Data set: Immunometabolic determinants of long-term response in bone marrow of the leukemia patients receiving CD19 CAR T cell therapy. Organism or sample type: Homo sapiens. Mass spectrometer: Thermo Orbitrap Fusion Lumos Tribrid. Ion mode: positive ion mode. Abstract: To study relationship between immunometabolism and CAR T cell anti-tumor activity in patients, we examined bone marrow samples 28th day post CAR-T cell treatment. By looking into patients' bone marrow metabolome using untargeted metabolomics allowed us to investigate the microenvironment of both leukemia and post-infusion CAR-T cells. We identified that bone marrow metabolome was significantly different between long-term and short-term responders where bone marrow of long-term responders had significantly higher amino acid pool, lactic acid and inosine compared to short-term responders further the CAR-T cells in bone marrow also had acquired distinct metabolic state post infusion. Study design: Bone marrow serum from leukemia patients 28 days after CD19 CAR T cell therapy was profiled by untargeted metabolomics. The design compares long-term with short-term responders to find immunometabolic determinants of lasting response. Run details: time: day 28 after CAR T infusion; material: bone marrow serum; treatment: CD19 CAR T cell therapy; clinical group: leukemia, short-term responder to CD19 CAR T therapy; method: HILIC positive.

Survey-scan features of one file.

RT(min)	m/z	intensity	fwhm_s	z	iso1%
7.28	165.013	7.8e5	4	-	-
7.28	390.051	6.2e5	2	-	-
7.29	284.034	1.8e6	3	-	-
7.29	244.954	1.7e6	9	-	-
7.29	744.121	1.7e6	2	-	-
7.29	141.999	5.0e5	2	-	-
7.30	104.995	1.8e6	2	-	-
7.30	652.053	1.1e6	2	-	-
7.30	408.961	5.0e5	2	-	-
7.31	268.972	2.1e6	7	-	-
7.31	186.978	1.1e6	7	-	-
7.31	75.446	4.1e5	6	-	-
7.32	269.030	1.6e6	8	-	-
7.32	257.163	1.2e6	8	-	-
7.32	381.012	5.8e5	5	-	-
7.33	436.012	1.0e6	7	-	-
7.33	105.000	6.8e5	7	-	-
7.34	351.022	2.0e6	6	-	-
7.34	106.996	1.4e6	8	-	-
7.34	763.021	8.9e5	6	-	-
7.34	228.022	8.7e5	6	-	-
7.34	268.394	7.3e5	4	-	-
7.35	87.750	9.1e5	7	-	-
7.35	679.515	5.7e5	5	-	-
7.36	418.989	8.7e5	8	-	-
7.37	638.012	1.9e6	6	2	39
7.37	720.015	1.8e6	6	-	-
7.37	283.014	1.1e6	6	-	-
7.37	87.751	9.4e5	8	-	-
7.37	497.998	8.9e5	2	-	-
7.37	108.253	8.5e5	8	-	-
7.37	128.751	6.3e5	6	-	-
7.37	251.989	1.9e6	2	-	-
7.37	415.995	1.4e6	2	-	-
7.37	108.250	8.1e5	8	-	-
7.37	126.022	7.3e5	3	-	-
7.38	146.019	5.2e5	5	-	-
7.40	285.056	2.0e6	3	-	-
7.40	165.013	1.7e6	3	-	-
7.40	297.989	8.8e5	5	-	-
7.40	116.992	6.0e5	2	-	-
7.41	133.982	8.5e5	5	-	-
7.41	395.007	6.5e5	2	-	-
7.42	231.001	1.1e6	3	-	-
7.42	408.960	4.8e5	4	-	-
7.42	448.979	3.2e5	4	-	-
7.42	406.043	3.1e5	4	-	-
7.42	461.994	2.3e5	3	-	-
7.43	324.041	9.6e5	4	-	-
7.43	580.115	6.2e5	3	-	-
7.43	526.988	3.8e5	3	-	-
7.44	498.113	8.3e5	5	-	-
7.44	326.056	8.3e5	6	-	-
7.44	128.953	6.9e5	4	-	-
7.44	226.988	5.4e5	4	-	-
7.44	638.999	2.8e5	2	-	-
7.44	488.046	2.7e5	3	-	-
7.44	538.969	2.7e5	3	-	-
7.45	80.131	2.1e6	3	-	-
7.45	502.026	1.7e6	2	-	-
7.45	292.960	1.1e6	5	-	-
7.45	195.996	6.5e5	2	-	-
7.45	556.996	6.2e5	4	-	-
7.45	584.029	6.0e5	3	-	-
7.45	72.081	4.2e5	31	-	-
7.45	335.110	3.7e5	5	-	-
7.45	277.999	3.6e5	2	-	-
7.46	242.037	2.9e5	5	-	-
7.47	340.029	6.3e5	2	-	-
7.47	600.023	2.2e5	3	-	-
7.48	519.026	1.5e6	3	1	20
7.48	318.047	4.6e5	2	-	-
7.48	601.029	4.6e5	2	-	-
7.48	336.116	3.5e5	3	-	-
7.48	603.038	2.5e5	2	-	-
7.49	249.026	2.1e6	3	-	-
7.49	166.017	1.0e6	3	-	-
7.49	162.998	9.5e5	3	-	-
7.49	477.072	8.7e5	2	-	-
7.49	184.980	6.8e5	3	-	-
7.49	118.086	6.6e5	8	-	-
7.49	332.032	6.4e5	2	-	-
7.49	204.123	5.2e5	3	-	-
7.49	106.086	4.5e5	6	-	-
7.50	80.131	2.1e6	4	-	-
7.50	262.038	6.1e5	3	-	-
7.50	266.983	6.0e5	3	-	-
7.50	284.020	3.3e5	2	-	-
7.50	412.979	1.8e5	2	-	-
7.51	399.148	2.2e5	10	-	-
7.51	246.963	1.8e5	3	-	-
7.52	326.056	5.4e5	5	-	-
7.52	335.110	2.7e5	5	-	-
7.52	186.980	2.1e5	5	-	-
7.52	488.047	1.8e5	4	-	-
7.52	620.971	1.8e5	4	-	-
7.53	761.016	1.2e6	4	1	29
7.53	416.110	6.7e5	5	-	-
7.53	202.969	4.5e5	19	-	-
7.53	351.022	3.0e5	4	-	-
7.53	538.969	3.0e5	4	-	-
7.53	580.115	2.9e5	6	-	-
7.53	638.999	2.6e5	4	-	-
7.53	408.059	2.1e5	5	-	-
7.53	165.013	2.0e5	3	-	-
7.54	299.009	7.8e5	6	-	-
7.54	324.041	6.7e5	5	-	-
7.54	498.112	5.6e5	5	-	-
7.54	350.981	3.7e5	3	-	-
7.54	322.970	3.0e5	5	-	-
7.54	124.073	2.9e5	6	-	-
7.54	463.015	2.1e5	3	-	-
7.54	179.079	1.8e5	3	-	-
7.54	418.989	1.7e5	3	-	-
7.54	271.002	1.8e6	2	-	-
7.54	284.972	1.3e6	6	-	-
7.54	244.954	1.2e6	5	-	-
7.54	292.960	1.2e6	5	-	-
7.54	178.288	1.2e6	4	-	-
7.54	128.953	1.1e6	5	-	-
7.54	374.963	8.2e5	5	-	-
7.54	556.995	5.6e5	5	-	-
7.54	408.960	4.8e5	5	-	-
7.54	351.027	4.8e5	5	-	-
7.54	456.965	4.7e5	5	-	-
7.54	246.951	4.1e5	5	-	-
7.54	421.233	3.7e5	6	-	-
7.54	316.116	3.4e5	26	-	-
7.54	408.308	3.1e5	23	-	-
7.54	490.963	2.8e5	4	-	-
7.54	475.015	2.3e5	3	-	-
7.54	333.140	2.0e5	5	-	-
7.54	526.988	1.9e5	4	-	-
7.54	228.021	1.8e5	3	-	-
7.55	366.975	5.2e5	5	-	-
7.55	178.290	4.4e5	12	-	-
7.55	166.086	3.2e5	6	-	-
7.55	297.989	2.3e5	5	-	-
7.55	393.012	2.3e5	4	-	-
7.55	273.167	2.0e5	27	-	-
7.56	80.131	1.9e6	40	-	-
7.56	394.044	1.4e6	3	1	15
7.56	476.047	1.1e6	3	1	15
7.56	230.038	1.0e6	3	-	-
7.56	558.049	7.3e5	3	-	-
7.56	140.068	5.2e5	17	-	-
7.56	188.068	3.5e5	3	-	-
7.57	104.071	7.8e5	5	-	-
7.57	104.988	3.8e5	4	-	-
7.57	252.078	3.5e5	3	-	-
7.57	172.035	2.7e5	4	-	-
7.57	336.041	2.2e5	2	-	-
7.57	230.096	2.2e5	3	-	-
7.57	128.071	2.2e5	2	-	-
7.58	292.068	3.0e5	3	-	-
7.58	246.963	2.4e5	3	-	-
7.58	191.029	1.9e5	2	-	-
7.59	499.054	1.1e6	2	-	-
7.59	437.023	8.4e5	2	-	-
7.59	249.026	8.2e5	3	-	-
7.59	194.117	4.6e5	12	-	-
7.59	166.017	3.7e5	2	-	-
7.59	519.026	3.4e5	2	-	-
7.59	336.116	1.9e5	3	-	-
7.60	307.032	1.1e6	2	-	-
7.60	228.997	2.0e5	3	-	-
7.61	348.986	1.5e6	3	1	13
7.61	430.989	8.1e5	3	-	-
7.61	263.137	5.1e5	17	-	-
7.61	512.990	4.5e5	2	-	-
7.61	252.157	1.8e5	24	-	-
7.62	349.092	1.1e6	3	1	15
7.62	311.009	4.7e5	20	1	17
7.62	288.121	2.4e5	22	-	-
7.62	280.188	1.9e5	22	-	-
7.63	326.957	2.4e5	11	-	-
7.63	252.140	2.1e5	9	-	-
7.64	244.954	1.1e6	14	-	-
7.64	245.107	8.9e5	5	-	-
7.64	226.988	8.0e5	14	-	-
7.64	374.963	6.2e5	9	-	-
7.64	371.074	4.7e5	3	-	-
7.64	246.951	4.2e5	14	-	-
7.64	327.251	4.2e5	32	-	-
7.64	250.178	4.1e5	28	-	-
7.64	456.966	3.4e5	9	-	-
7.64	341.266	2.9e5	25	-	-
7.64	229.006	2.8e5	28	-	-
7.64	556.995	2.7e5	6	-	-
7.64	289.071	2.1e5	3	-	-
7.64	229.997	2.0e5	3	-	-
7.65	271.002	1.1e6	8	-	-
7.65	134.019	4.2e5	2	-	-
7.65	176.128	3.9e5	5	-	-
7.65	170.025	3.5e5	4	-	-
7.65	198.110	2.5e5	4	-	-
7.66	251.137	1.9e6	15	-	-
7.66	148.043	2.1e5	5	-	-
7.66	513.939	1.9e5	3	-	-
7.67	245.948	1.6e6	4	-	-
7.67	267.930	1.5e6	4	-	-
7.67	298.025	1.2e6	4	1	8
7.67	349.933	8.2e5	4	-	-
7.67	223.966	3.8e5	4	-	-
7.67	431.936	3.7e5	4	-	-
7.67	203.980	3.3e5	4	-	-
7.67	144.009	3.1e5	4	-	-
7.67	219.011	2.7e5	2	-	-
7.67	462.031	2.3e5	4	-	-
7.67	165.991	2.3e5	4	-	-
7.67	216.022	1.8e5	4	-	-
7.68	134.019	1.3e6	3	-	-
7.68	74.096	6.9e5	15	-	-
7.68	313.235	6.8e5	32	-	-
7.68	90.055	5.2e5	4	-	-
7.68	213.011	4.0e5	2	-	-
7.68	380.028	3.4e5	3	-	-
7.68	191.029	3.0e5	2	-	-
7.69	125.107	5.0e5	15	-	-
7.69	357.261	3.5e5	32	-	-
7.69	282.978	3.4e5	13	-	-
7.69	300.121	2.9e5	24	-	-
7.70	241.155	6.5e5	24	1	14
7.70	147.003	3.6e5	22	-	-
7.70	426.988	2.4e5	16	-	-
7.70	123.055	1.9e5	9	-	-
7.71	117.066	1.3e6	4	1	4
7.71	161.030	8.1e5	4	-	-
7.71	333.031	5.8e5	4	-	-
7.71	325.036	3.1e5	4	-	-
7.71	243.033	2.1e5	4	-	-
7.71	271.973	1.8e5	17	-	-
7.72	217.105	1.4e6	32	-	-
7.72	173.078	8.0e5	39	1	8
7.72	139.048	4.0e5	4	-	-
7.72	118.972	2.2e5	16	-	-
7.73	344.985	6.0e5	19	1	11
7.74	280.954	1.8e5	19	-	-
7.76	118.086	1.4e6	5	1	5
7.76	100.076	1.9e5	6	-	-
7.77	128.953	1.1e6	19	-	-
7.77	247.103	2.2e5	5	-	-
7.78	203.139	2.0e6	4	1	10
7.78	225.121	1.0e6	4	1	10
7.79	74.096	8.2e5	7	-	-
7.80	186.149	5.6e5	5	1	16
7.80	140.093	2.5e5	9	-	-
7.81	262.982	4.8e5	19	-	-
7.81	106.086	3.6e5	13	-	-
7.81	180.978	2.4e5	18	-	-
7.82	83.060	5.6e5	23	-	-
7.84	160.133	3.2e5	4	-	-
7.84	149.096	1.7e5	21	-	-
7.84	561.266	1.7e5	4	-	-
7.85	158.964	1.9e5	24	-	-
7.86	171.149	1.8e5	18	-	-
7.87	124.087	4.6e5	22	-	-
7.87	195.024	3.9e5	6	-	-
7.88	125.107	7.3e5	10	-	-
7.88	106.086	4.0e5	5	-	-
7.88	118.123	3.5e5	29	-	-
7.89	80.948	3.1e5	21	-	-
7.90	86.096	3.8e5	64	-	-
7.90	198.087	2.0e5	5	-	-
7.90	247.093	1.9e5	4	-	-
7.92	102.091	8.8e5	23	-	-
7.92	761.382	3.2e5	4	1	52
7.92	172.133	2.4e5	6	-	-
7.93	125.021	1.0e6	2	-	-
7.93	783.364	1.7e5	3	-	-
7.94	266.098	1.7e6	3	1	13
7.94	298.025	1.2e6	5	-	-
7.94	103.039	1.2e6	2	-	-
7.94	348.100	3.5e5	2	-	-
7.94	318.191	2.7e5	3	-	-
7.94	189.123	1.8e5	6	-	-
7.95	216.022	7.5e5	6	-	-
7.95	200.068	4.2e5	5	-	-
7.95	218.988	3.5e5	3	-	-
7.95	409.055	2.6e5	3	-	-
7.95	103.039	2.0e6	3	-	-
7.95	245.049	9.6e5	5	-	-
7.95	327.052	8.9e5	5	-	-
7.95	86.060	6.5e5	6	-	-
7.95	345.200	6.4e5	3	-	-
7.95	178.288	5.6e5	4	-	-
7.95	161.829	4.5e5	3	-	-
7.95	287.059	3.7e5	5	-	-
7.95	159.917	2.7e5	4	-	-
7.95	340.035	2.4e5	3	-	-
7.96	126.136	1.8e6	4	-	-
7.96	176.029	1.4e6	5	-	-
7.96	85.028	4.8e5	4	-	-
7.96	162.397	3.4e5	3	-	-
7.96	369.062	3.3e5	4	-	-
7.96	164.353	3.1e5	3	-	-
7.97	147.076	4.9e5	6	-	-
7.97	256.014	1.7e5	4	-	-
7.97	211.105	1.7e5	6	-	-
7.98	118.086	5.6e5	5	-	-
8.00	287.070	7.5e5	5	-	-
8.00	114.066	5.6e5	2	-	-
8.00	398.100	3.6e5	3	-	-
8.00	369.073	2.2e5	4	-	-
8.01	263.146	7.3e5	3	-	-
8.01	482.143	2.7e5	2	-	-
8.01	440.122	1.9e5	3	-	-
8.02	329.092	1.8e6	3	-	-
8.02	307.110	1.2e6	3	1	6
8.02	133.074	8.9e5	3	-	-
8.02	285.128	5.9e5	3	-	-
8.02	170.033	2.3e5	3	-	-
8.02	387.051	1.9e5	3	-	-
8.03	146.092	1.3e6	5	-	-
8.03	210.085	1.0e6	4	1	8
8.03	258.044	4.7e5	4	-	-
8.03	124.087	4.5e5	7	-	-
8.03	234.000	1.8e5	5	-	-
8.03	171.076	1.7e5	4	-	-
8.04	118.086	6.4e5	6	-	-
8.04	218.988	3.2e5	3	-	-
8.04	232.067	1.9e5	5	-	-
8.05	126.136	1.9e6	17	1	7
8.05	377.166	2.6e5	45	1	28
8.05	147.003	1.8e5	11	-	-
8.06	226.988	1.7e5	7	-	-
8.07	172.133	1.7e6	4	1	11
8.07	351.001	2.3e5	8	-	-
8.08	128.953	5.3e5	4	-	-
8.08	124.087	5.3e5	3	-	-
8.08	80.948	2.9e5	8	-	-
8.08	244.954	1.9e5	7	-	-
8.09	144.102	5.6e5	2	-	-
8.10	399.251	3.3e5	55	1	26
8.10	294.134	2.0e5	100	1	18
8.11	140.002	5.5e5	10	-	-
8.11	217.155	3.5e5	4	-	-
8.11	262.982	3.3e5	11	-	-
8.11	170.100	1.7e5	9	-	-
8.12	173.078	5.3e5	28	1	8
8.13	124.087	5.9e5	5	1	9
8.15	74.096	1.1e6	18	-	-
8.15	175.108	4.0e5	5	-	-
8.15	443.250	2.3e5	13	-	-
8.15	219.072	2.3e5	5	-	-
8.16	251.137	6.8e5	12	1	12
8.16	197.090	4.0e5	5	-	-
8.16	246.033	3.8e5	8	-	-
8.16	278.139	3.8e5	31	-	-
8.16	328.036	1.9e5	8	-	-
8.16	220.133	1.8e5	63	-	-
8.17	118.061	2.1e6	3	-	-
8.17	225.208	7.3e5	29	-	-
8.17	140.043	3.0e5	4	-	-
8.17	162.025	2.8e5	4	-	-
8.18	305.070	1.4e6	6	1	9
8.18	269.124	6.7e5	4	1	13
8.18	291.107	3.6e5	4	-	-
8.18	446.110	3.1e5	4	-	-
8.19	74.060	1.4e6	7	1	4
8.19	102.055	1.4e6	6	1	4
8.20	314.070	7.2e5	4	1	10
8.20	151.048	3.6e5	4	-	-
8.20	455.110	3.5e5	4	-	-
8.20	363.028	2.1e5	7	-	-
8.20	117.066	2.1e5	6	-	-
8.20	101.071	1.7e5	4	-	-
8.23	124.087	5.8e5	5	-	-
8.23	182.115	2.0e5	5	-	-
8.23	202.217	1.8e5	90	-	-
8.24	104.071	4.2e5	4	-	-
8.25	365.105	1.6e6	4	1	13
8.25	406.132	4.6e5	4	1	16
8.25	367.150	3.8e5	3	-	-
8.25	134.081	2.4e5	4	-	-
8.25	389.132	1.9e5	3	-	-
8.25	174.087	1.9e5	4	-	-
8.26	90.055	1.5e6	5	1	3
8.27	140.002	6.5e5	9	-	-
8.27	357.213	1.8e5	4	-	-
8.28	217.130	1.7e6	4	1	8
8.28	126.136	1.6e6	14	-	-
8.28	247.058	2.0e5	4	-	-
8.28	269.040	2.0e5	3	-	-
8.28	291.022	2.0e5	4	-	-
8.29	416.213	2.3e5	3	-	-
8.30	354.015	2.1e5	5	-	-
8.31	120.003	1.4e6	3	-	-
8.31	118.086	8.5e5	24	-	-
8.31	295.129	3.9e5	4	1	20
8.31	304.176	3.4e5	4	-	-
8.31	332.033	3.0e5	4	-	-
8.31	166.086	2.9e5	5	-	-
8.31	250.178	2.2e5	28	-	-
8.32	212.975	9.3e5	4	1	6
8.32	302.969	7.7e5	3	-	-
8.32	358.996	6.5e5	4	1	10
8.32	201.030	6.4e5	3	-	-
8.32	179.049	5.5e5	3	-	-
8.32	402.960	5.4e5	4	1	14
